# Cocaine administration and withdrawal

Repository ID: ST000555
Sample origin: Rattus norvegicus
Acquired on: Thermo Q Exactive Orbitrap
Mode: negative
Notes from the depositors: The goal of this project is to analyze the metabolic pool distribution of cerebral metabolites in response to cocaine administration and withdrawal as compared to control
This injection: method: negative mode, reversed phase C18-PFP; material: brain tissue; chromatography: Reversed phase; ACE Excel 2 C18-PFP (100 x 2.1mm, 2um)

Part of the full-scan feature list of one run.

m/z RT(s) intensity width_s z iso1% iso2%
707.1 128 1.2e4 2 - - -
213.1 128 6.7e3 3 - - -
288.2 129 2.0e4 2 1 20 -
875.8 129 1.4e4 3 1 52 29
705.2 129 1.0e4 2 1 29 -
844.9 129 9.9e3 2 - - -
758.3 129 5.3e3 4 1 70 -
874.9 129 3.4e4 2 1 49 21
735.1 129 3.0e4 2 1 47 -
588.1 129 2.0e4 4 - - -
378.1 129 1.4e4 3 - - -
810.5 129 1.3e4 3 - - -
558.1 129 9.6e3 3 - - -
913.9 129 5.4e3 3 1 67 -
751.2 129 5.3e3 4 - - -
598.0 129 3.5e4 2 1 38 -
752.8 129 2.5e4 2 1 24 -
454.1 129 1.2e4 3 - - -
737.2 129 1.2e4 2 1 45 -
833.0 129 1.0e4 2 - - -
372.2 129 1.0e4 2 - - -
959.6 129 6.3e3 2 - - -
624.1 129 5.8e3 2 - - -
557.1 129 5.2e3 3 - - -
752.1 130 2.6e4 2 - - -
753.1 130 2.3e4 4 1 26 -
682.5 130 2.2e4 3 - - -
392.1 130 2.2e4 2 - - -
798.0 130 1.9e4 2 - - -
587.4 130 1.6e4 3 - - -
921.9 130 1.5e4 2 1 45 -
795.0 130 1.5e4 2 - - -
811.4 130 1.5e4 2 - - -
952.9 130 1.3e4 2 - - -
961.1 130 6.4e3 2 - - -
746.0 130 6.1e3 7 - - -
749.0 130 6.0e3 3 - - -
607.3 130 6.0e3 4 - - -
242.1 130 5.1e3 2 - - -
396.2 130 2.3e4 2 1 25 25
671.3 130 9.8e3 4 - - -
121.0 130 9.5e3 7 - - -
315.3 130 8.3e3 4 - - -
760.7 130 7.5e3 4 - - -
647.1 130 7.2e3 5 - - -
524.1 130 6.3e3 4 - - -
278.2 130 5.2e3 2 - - -
805.9 130 5.1e3 6 - - -
731.1 131 3.6e4 2 1 42 -
647.4 131 2.8e4 2 - - -
415.2 131 2.7e4 1 - - -
253.1 131 2.2e4 2 - - -
560.1 131 1.9e4 2 - - -
275.2 131 1.8e4 2 - - -
879.3 131 1.8e4 2 - - -
438.3 131 1.6e4 2 - - -
604.0 131 1.4e4 2 1 44 -
596.1 131 1.3e4 2 1 49 -
231.2 131 1.0e4 3 - - -
235.2 131 1.0e4 2 - - -
858.2 131 9.9e3 2 - - -
727.0 131 9.2e3 2 1 68 -
455.3 131 8.7e3 3 - - -
664.2 131 8.3e3 3 - - -
670.3 131 7.9e3 2 - - -
472.1 131 7.7e3 2 - - -
623.6 131 7.4e3 4 - - -
827.1 131 7.3e3 2 1 72 -
335.2 131 7.0e3 2 - - -
254.1 131 6.9e3 2 - - -
620.3 131 6.5e3 3 - - -
578.3 131 6.5e3 4 - - -
688.2 131 6.3e3 3 - - -
593.0 131 6.0e3 1 - - -
687.0 131 5.7e3 3 - - -
805.0 131 5.6e3 3 - - -
280.1 131 5.6e3 3 - - -
748.0 131 5.3e3 7 - - -
982.4 131 5.3e3 4 - - -
669.0 131 5.2e3 3 - - -
700.2 131 5.1e3 11 - - -
206.3 131 2.4e4 2 - - -
642.4 131 1.7e4 2 - - -
571.1 131 1.7e4 2 - - -
641.3 131 1.4e4 2 - - -
875.3 131 1.3e4 2 - - -
314.1 131 1.3e4 3 - - -
905.1 131 1.2e4 2 - - -
705.7 131 1.0e4 3 - - -
849.7 131 9.6e3 4 - - -
665.1 131 9.1e3 2 - - -
433.1 131 7.5e3 2 - - -
523.3 131 7.4e3 3 - - -
379.2 131 6.9e3 2 - - -
306.1 131 6.7e3 2 - - -
244.1 131 6.3e3 4 - - -
625.2 131 6.1e3 3 - - -
898.2 131 5.7e3 5 - - -
954.1 131 5.5e3 3 - - -
882.3 131 5.4e3 5 - - -
317.2 131 5.1e3 4 - - -
639.4 131 3.3e4 2 - - -
434.3 131 2.9e4 2 1 43 -
340.1 131 1.8e4 2 1 31 23
349.2 131 1.6e4 3 - - -
651.3 131 1.6e4 3 1 44 -
706.0 131 1.5e4 3 - - -
610.3 131 1.0e4 2 - - -
316.3 131 8.9e3 3 - - -
559.3 131 8.8e3 4 - - -
614.9 131 8.6e3 2 - - -
312.2 131 8.1e3 3 - - -
853.0 131 7.9e3 5 - - -
843.0 131 7.9e3 4 - - -
916.3 131 7.9e3 1 - - -
783.0 131 7.8e3 3 1 62 -
654.3 131 7.6e3 4 - - -
529.3 131 7.0e3 3 - - -
350.2 131 6.8e3 2 - - -
661.1 131 6.7e3 6 - - -
808.9 131 6.6e3 3 - - -
680.2 131 6.2e3 2 - - -
467.2 131 5.6e3 3 - - -
708.1 131 5.4e3 3 - - -
667.1 131 5.4e3 4 1 64 -
376.2 131 5.1e3 3 - - -
568.2 132 2.6e4 2 - - -
844.3 132 2.0e4 2 - - -
630.2 132 1.9e4 3 - - -
631.9 132 1.7e4 3 - - -
116.0 132 1.1e4 2 - - -
611.9 132 1.1e4 3 - - -
864.4 132 9.9e3 4 - - -
302.1 132 9.9e3 2 - - -
880.1 132 8.4e3 2 - - -
324.3 132 8.2e3 3 - - -
162.1 132 7.7e3 2 - - -
856.4 132 7.7e3 2 - - -
615.8 132 7.7e3 3 - - -
868.1 132 6.5e3 3 - - -
374.2 132 6.3e3 3 - - -
672.2 132 5.6e3 2 - - -
151.1 132 5.6e3 7 - - -
320.2 132 5.4e3 3 - - -
617.0 132 5.4e3 5 - - -
677.0 132 5.3e3 3 - - -
386.2 132 5.3e3 2 - - -
325.2 132 5.2e3 4 - - -
859.2 132 3.0e4 2 1 66 29
178.1 132 2.8e4 2 - - -
630.8 132 1.7e4 2 - - -
172.2 132 1.7e4 2 - - -
339.3 132 1.5e4 2 - - -
301.1 132 1.3e4 3 - - -
444.2 132 1.3e4 3 - - -
520.2 132 1.1e4 5 1 42 -
527.1 132 9.1e3 3 - - -
174.1 132 7.9e3 2 - - -
331.3 132 7.6e3 2 - - -
281.2 132 7.4e3 3 - - -
785.2 132 7.1e3 4 - - -
510.2 132 7.0e3 2 - - -
179.2 132 6.9e3 2 - - -
754.3 132 6.7e3 3 - - -
533.3 132 6.1e3 2 - - -
927.6 132 6.0e3 2 1 43 -
591.1 132 5.8e3 3 - - -
298.2 132 5.3e3 4 - - -
758.0 132 5.0e3 3 - - -
258.1 133 3.1e4 2 1 19 -
420.2 133 3.0e4 2 1 31 11
260.2 133 2.9e4 2 1 22 -
445.1 133 1.9e4 2 - - -
330.2 133 1.6e4 2 - - -
538.2 133 1.2e4 3 1 38 -
446.1 133 1.0e4 2 - - -
655.3 133 9.4e3 3 - - -
482.9 133 9.3e3 2 - - -
673.2 133 9.0e3 3 - - -
292.1 133 8.2e3 2 - - -
653.2 133 8.0e3 4 - - -
505.3 133 7.7e3 2 - - -
948.1 133 7.6e3 3 - - -
640.2 133 7.4e3 4 - - -
981.4 133 7.3e3 3 - - -
656.2 133 7.2e3 2 - - -
243.1 133 6.5e3 4 - - -
877.4 133 6.1e3 3 1 80 -
694.1 133 6.1e3 4 - - -
904.0 133 5.9e3 5 - - -
463.4 133 5.7e3 4 - - -
866.1 133 5.5e3 5 - - -
863.6 133 5.4e3 2 - - -
995.2 133 5.4e3 6 - - -
197.0 133 5.4e3 7 - - -
97.0 133 5.4e3 3 - - -
459.1 133 5.3e3 4 - - -
957.0 133 5.2e3 8 - - -
276.2 133 9.0e3 3 - - -
749.9 133 6.6e3 4 - - -
